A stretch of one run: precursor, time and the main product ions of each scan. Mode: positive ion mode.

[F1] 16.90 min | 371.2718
73.049   30.4
83.049   3.9
101.058   3.9
133.015   4.5
178.962   6.6
207.031   6.8
222.936   7.3
248.987   18.0
250.967   43.2
265.019   11.2
267.000   100.0
281.052   23.8
285.020   5.0
355.071   32.5

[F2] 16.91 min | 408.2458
140.068   1.7
152.105   1.5
177.109   1.3
196.093   13.0
200.110   1.9
244.088   3.1
249.125   1.2
249.155   8.1
277.150   2.5
295.162   52.9
344.132   1.8
390.214   2.4
408.243   100.0

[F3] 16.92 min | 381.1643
120.079   18.0
132.999   25.2
162.093   13.9
222.135   16.3
234.147   58.5
252.119   52.0
335.161   60.0
335.229   100.0
363.198   62.5

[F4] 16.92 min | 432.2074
140.069   57.4
150.049   35.7
152.104   47.9
186.086   13.2
213.102   42.5
217.106   100.0
238.089   29.9
239.128   82.5
301.132   50.5
335.149   71.0
386.191   76.2
415.184   79.1

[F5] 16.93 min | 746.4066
86.097   10.1
129.063   9.2
240.101   27.6
241.088   10.1
258.111   36.5
263.141   37.7
353.171   20.4
353.188   22.4
371.194   50.1
456.287   13.9
484.279   46.5
547.110   10.1
728.376   8.8
746.404   100.0

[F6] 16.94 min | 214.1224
77.040   2.5
91.055   2.5
115.054   5.8
127.053   8.6
141.068   18.5
153.062   2.7
167.070   9.7
168.080   17.4
169.082   3.3
170.097   2.5
180.078   2.9
194.096   5.8
196.110   100.0
214.119   15.5

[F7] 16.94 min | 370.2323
70.069   19.4
72.084   100.0
84.046   42.5
86.097   71.0
129.066   35.8
146.118   83.7
183.146   28.5
183.158   17.1
197.119   33.7
197.129   78.2
211.151   21.5
220.143   18.8
324.110   22.8
370.231   93.2

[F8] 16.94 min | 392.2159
57.077   9.3
86.099   58.1
103.052   8.4
109.106   9.7
137.090   7.2
149.023   100.0
150.027   52.9
166.081   10.6
175.096   10.9
199.182   46.5
217.094   12.1
227.161   9.3
293.193   7.1
374.226   8.0

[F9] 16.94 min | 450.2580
86.095   14.9
129.073   4.9
132.079   24.7
136.076   32.4
178.087   31.5
206.075   6.2
249.154   10.2
259.178   6.9
291.134   14.6
291.176   34.8
295.164   33.2
319.163   15.3
339.090   7.9
450.252   100.0

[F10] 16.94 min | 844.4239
217.131   52.4
246.133   47.8
354.190   33.4
378.155   83.6
378.179   39.5
379.164   100.0
379.186   23.1
466.253   21.9
467.294   18.3
683.395   13.3
711.397   40.6
800.355   14.4
808.239   28.9
826.413   34.1

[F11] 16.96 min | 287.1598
55.064   11.3
57.075   30.2
69.072   12.7
72.085   48.3
77.041   10.0
85.069   24.6
86.098   95.0
105.069   11.7
128.104   45.2
132.099   13.1
184.133   64.6
225.126   17.1
269.156   25.0
287.163   100.0

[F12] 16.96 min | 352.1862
79.064   18.5
120.077   51.4
122.023   40.3
133.050   18.0
140.042   18.5
175.082   27.6
193.096   75.6
207.102   15.0
207.124   15.0
250.116   33.0
282.157   43.7
282.165   26.3
334.185   100.0
334.207   38.1

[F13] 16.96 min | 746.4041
163.065   16.0
240.078   14.6
240.092   55.9
258.110   35.2
291.110   16.0
353.176   35.4
371.193   51.3
376.222   18.2
459.224   26.9
484.266   100.0
492.203   13.9
558.304   14.8
710.242   25.1
728.252   16.9

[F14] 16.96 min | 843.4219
217.131   6.4
217.140   10.5
240.095   5.5
245.128   11.2
353.180   15.3
378.165   100.0
438.253   4.2
466.264   9.9
491.247   5.3
506.221   14.8
696.344   4.2
710.357   9.5
710.404   9.5
843.419   28.2

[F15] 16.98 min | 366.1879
69.035   2.9
79.055   3.1
86.097   9.7
154.063   17.3
205.087   15.0
253.116   22.2
267.124   51.2
302.157   18.2
320.172   74.8
348.185   35.7
366.185   100.0

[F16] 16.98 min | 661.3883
70.068   4.7
72.086   3.5
86.098   7.7
144.102   9.2
201.118   9.9
213.152   2.0
241.155   100.0
393.245   5.5
643.231   14.1
643.259   7.1
643.285   14.1
661.379   17.9

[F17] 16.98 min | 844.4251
177.059   46.3
217.135   42.7
245.128   24.2
246.130   27.3
339.111   28.5
353.175   29.0
359.169   29.3
378.167   90.2
436.255   32.3
506.226   100.0
507.225   78.3
583.318   56.0
599.227   37.9
844.433   50.5

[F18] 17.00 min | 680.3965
70.068   16.0
86.101   6.7
183.118   19.7
183.152   2.5
229.152   100.0
326.173   6.6
343.219   13.5
439.257   11.4
452.249   50.2
662.379   4.7

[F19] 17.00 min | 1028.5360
405.204   44.7
409.248   12.0
510.279   13.4
519.248   12.4
606.324   23.2
721.376   14.6
775.402   17.9
792.411   30.7
846.434   20.2
863.446   76.5
863.477   21.7
1010.546   28.3
1011.515   15.7
1028.540   100.0

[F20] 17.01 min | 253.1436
86.104   14.5
105.064   12.0
123.050   28.1
133.104   13.5
147.046   18.9
151.039   100.0
151.054   14.4
165.119   45.1
179.062   20.9
199.110   16.5
207.066   50.5
207.085   22.4
207.150   16.8
238.146   12.0

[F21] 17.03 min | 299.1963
70.067   48.3
80.053   8.7
98.097   7.2
128.102   15.4
144.100   100.0
169.086   6.3
173.021   8.5
209.021   21.0
210.111   7.0
250.991   29.4
250.997   5.1
267.028   15.8
281.053   5.4
283.048   43.4

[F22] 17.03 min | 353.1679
123.088   16.5
203.080   21.1
323.169   100.0
335.230   13.6

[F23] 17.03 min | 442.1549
86.097   4.1
116.069   3.2
145.109   5.3
167.059   7.6
184.091   6.0
184.136   4.0
194.116   2.0
223.043   6.6
267.073   7.2
311.076   5.2
442.156   100.0

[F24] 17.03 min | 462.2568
138.095   1.7
139.035   1.4
219.061   1.4
228.094   1.4
233.119   1.1
251.143   1.5
252.118   10.3
319.203   12.3
347.179   1.1
347.203   1.3
365.174   1.1
365.206   21.2
444.231   5.5
462.252   100.0

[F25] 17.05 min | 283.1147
83.977   99.4
84.964   100.0
93.073   26.2
97.101   26.7
133.102   93.9
213.890   39.6

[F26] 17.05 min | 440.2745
70.068   13.5
86.096   58.2
99.041   17.5
110.068   8.2
116.072   29.2
154.019   4.8
166.118   19.3
184.136   52.0
212.128   100.0
229.154   24.6
325.198   4.7
325.209   21.1
325.235   4.7
327.130   7.1

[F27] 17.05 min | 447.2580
70.066   14.4
86.095   31.8
120.078   14.1
144.102   100.0
149.022   20.9
163.073   16.4
186.085   11.7
231.105   13.0
293.139   7.3
402.202   25.8

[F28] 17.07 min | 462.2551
70.069   1.7
86.098   1.4
144.125   1.2
154.089   1.9
187.084   2.1
234.109   6.2
252.119   10.1
319.194   8.2
321.165   2.7
341.010   7.5
349.171   2.9
365.207   21.9
444.239   2.1
462.249   100.0

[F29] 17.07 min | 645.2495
167.065   49.0
177.050   33.7
181.049   100.0
209.076   36.6
219.096   37.5
221.075   30.6
265.119   46.3
359.137   36.0
401.159   53.9
419.166   58.3
419.179   64.7
627.250   31.7
627.289   31.7
645.248   52.2

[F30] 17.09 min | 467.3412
69.071   4.3
70.068   40.8
72.084   20.7
84.045   4.7
95.084   7.5
120.081   8.5
144.101   100.0
183.129   26.1
183.149   69.6
194.127   10.7
211.141   84.0
257.178   28.9
324.213   9.3
324.233   13.9

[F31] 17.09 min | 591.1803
86.093   2.6
120.081   0.8
448.160   1.5
507.126   1.6
545.163   9.8
555.232   9.9
574.232   3.4
591.184   100.0

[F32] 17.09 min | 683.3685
263.135   8.9
265.107   4.0
415.224   13.7
683.363   100.0

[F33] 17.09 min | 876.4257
261.122   13.7
359.173   44.2
360.137   8.0
469.255   9.2
488.211   32.8
491.242   9.4
505.221   100.0
505.260   19.0
522.239   24.2
586.295   15.4
614.304   15.7
614.334   10.5
859.385   28.0
876.420   15.7

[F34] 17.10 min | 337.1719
81.077   32.1
86.097   77.2
109.103   55.9
161.100   15.1
171.049   46.6
200.071   16.8
209.078   68.8
234.148   100.0

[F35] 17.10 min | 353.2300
151.048   5.2
159.082   10.7
161.095   8.1
165.055   5.5
183.075   5.8
199.153   6.0
219.101   12.6
237.065   13.1
249.154   3.4
283.158   14.3
293.127   3.6
293.146   10.9
335.233   40.9
353.226   100.0

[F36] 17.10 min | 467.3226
70.066   22.5
70.079   7.1
72.083   16.8
86.098   22.3
144.102   100.0
166.036   14.6
183.150   67.0
191.098   3.9
211.138   74.0
257.193   63.5
324.224   53.5
380.247   5.5

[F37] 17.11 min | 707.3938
130.081   14.8
130.104   7.4
243.162   47.3
272.165   10.7
292.151   11.1
328.180   100.0
419.217   8.9
437.254   13.6
441.279   6.8
514.327   14.8
524.292   9.9
542.324   48.0
689.258   17.1
689.321   45.6

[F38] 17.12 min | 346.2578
55.024   64.6
60.047   90.1
91.052   27.7
132.083   33.4
139.118   17.1
155.107   72.3
177.122   38.7
213.069   21.2
234.127   100.0
288.129   49.3

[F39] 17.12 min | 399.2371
71.087   8.5
146.987   15.3
152.108   18.6
167.058   24.4
175.011   3.3
220.130   14.9
227.098   19.0
241.108   15.6
252.117   12.0
307.135   4.4
381.220   34.4
381.239   9.8
399.236   100.0

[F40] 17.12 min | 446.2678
72.084   35.9
81.034   30.5
159.081   64.1
171.150   44.3
188.109   11.6
248.141   100.0
341.016   62.5
400.197   50.8

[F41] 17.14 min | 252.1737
106.068   2.0
136.070   3.5
153.066   2.4
193.093   13.8
194.092   4.1
206.107   4.3
220.111   28.5
221.115   7.4
222.127   38.2
236.142   76.4
237.146   26.7
252.173   100.0

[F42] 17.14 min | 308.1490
89.040   8.4
117.038   9.6
122.059   16.0
123.062   9.9
134.031   10.3
145.020   12.1
145.028   14.7
164.108   11.4
165.108   11.4
177.057   39.9
178.120   35.6
192.133   13.9
262.223   55.8
290.215   100.0

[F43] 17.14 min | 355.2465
73.044   22.9
73.051   34.3
133.101   30.9
140.068   52.8
196.120   25.0
196.137   100.0
210.135   25.9
211.138   51.9
234.073   27.3
237.086   27.5
250.964   56.5
266.986   29.2
267.001   86.8
320.111   47.9

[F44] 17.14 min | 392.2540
86.098   18.9
120.076   37.3
120.089   16.2
149.023   100.0
150.027   45.3
151.041   35.2
168.082   9.6
215.096   10.8
222.099   28.9
233.166   16.9
278.092   12.3
321.173   13.2
321.247   13.3
339.254   13.6

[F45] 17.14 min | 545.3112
70.072   10.5
120.077   19.3
121.082   5.5
144.100   30.2
145.105   22.8
213.115   11.0
291.175   6.4
292.176   43.0
359.222   9.5
499.269   5.6
500.256   25.4
527.271   17.3
545.307   100.0

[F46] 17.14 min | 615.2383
86.097   18.1
167.076   50.5
177.053   91.0
221.085   43.5
249.967   61.7
359.158   74.1
401.159   78.2
419.154   80.0
419.177   100.0
571.297   46.7

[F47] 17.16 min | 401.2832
144.051   18.0
167.073   35.0
205.090   24.7
207.070   31.3
221.045   17.9
231.080   21.7
258.060   19.3
263.075   18.3
287.090   22.9
307.093   29.0
315.084   100.0
323.112   17.6
383.139   30.9
383.161   30.9

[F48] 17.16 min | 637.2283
189.056   3.5
261.119   12.4
308.138   4.5
405.125   5.1
419.178   15.7
442.169   10.7
506.262   17.2
506.309   5.7
619.238   12.7
637.236   100.0

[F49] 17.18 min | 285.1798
69.072   14.0
79.057   15.0
81.069   15.2
86.095   20.8
98.094   29.2
116.104   12.1
131.052   3.2
152.055   3.5
165.056   3.6
171.110   22.0
211.184   100.0
239.175   28.1
267.111   18.4
267.179   13.8

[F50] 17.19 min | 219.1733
65.043   4.4
84.961   5.0
91.055   31.1
118.920   17.7
127.048   12.2
132.068   24.9
133.095   56.3
201.130   30.8
201.147   100.0
203.145   34.8
219.177   52.2

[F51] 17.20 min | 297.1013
56.969   9.5
73.051   8.1
187.073   7.9
191.000   36.3
192.976   8.8
192.989   7.3
202.997   7.5
207.034   13.6
248.988   63.5
249.010   8.3
251.102   11.7
265.016   59.8
281.034   38.5
281.055   100.0

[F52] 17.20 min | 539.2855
86.094   10.3
130.057   12.6
147.063   53.6
219.139   32.8
339.216   20.4
341.153   20.4
475.189   48.2
503.138   49.6
511.287   100.0
521.216   75.7
539.286   89.9

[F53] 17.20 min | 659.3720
244.118   3.0
244.131   2.0
347.109   3.6
395.196   3.8
399.118   2.5
433.191   4.0
433.212   4.0
546.264   1.5
546.296   17.9
623.222   4.8
641.207   3.2
641.283   4.8
641.325   3.2
659.365   100.0

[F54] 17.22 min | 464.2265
139.049   6.1
149.021   3.1
209.057   11.2
210.133   7.5
234.113   11.8
303.165   9.0
338.207   19.0
365.206   39.4
418.241   21.1
428.181   21.3
464.221   100.0

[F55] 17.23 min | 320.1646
71.066   4.6
77.042   12.0
105.072   51.6
106.071   5.6
131.067   4.2
132.075   19.8
133.087   27.1
138.056   6.4
160.071   9.2
178.089   12.1
198.089   10.2
198.101   5.1
274.157   33.1
302.161   100.0

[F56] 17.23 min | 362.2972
69.073   17.6
79.058   18.8
81.071   21.6
109.068   15.4
123.083   20.5
149.095   22.5
219.137   16.4
223.129   28.9
237.156   22.7
273.192   30.5
291.193   100.0
291.206   15.7
309.197   16.2
327.227   20.0

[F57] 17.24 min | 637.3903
70.067   28.6
183.151   25.2
197.083   13.8
197.096   9.6
211.149   14.3
280.127   67.4
364.070   11.2
365.221   60.1
393.210   91.4
405.211   7.9
455.317   100.0
478.282   38.7
506.295   92.8
637.393   14.9

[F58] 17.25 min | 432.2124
153.064   6.8
219.094   8.1
231.090   16.6
296.117   37.6
337.099   30.1
414.175   22.2
414.284   100.0

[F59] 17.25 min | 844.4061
217.129   26.6
245.128   21.8
247.108   5.2
354.172   18.5
378.147   25.6
378.163   100.0
467.241   3.5
564.308   3.9
826.378   14.2
844.408   35.8

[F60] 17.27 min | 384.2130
59.051   22.4
70.069   72.6
72.083   52.4
84.045   21.3
117.093   18.9
144.099   100.0
181.101   23.5
209.083   16.8
255.126   37.2
255.144   52.7
267.102   19.0
271.103   19.2
277.082   38.7
338.228   28.5

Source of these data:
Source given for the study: vinegar
Acquired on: Agilent 5977B,  TripleTOF5600
Material: commercial vinegar
Dataset: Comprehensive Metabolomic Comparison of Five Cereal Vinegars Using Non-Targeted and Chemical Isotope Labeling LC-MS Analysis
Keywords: GC-MS, LC-MS
Repository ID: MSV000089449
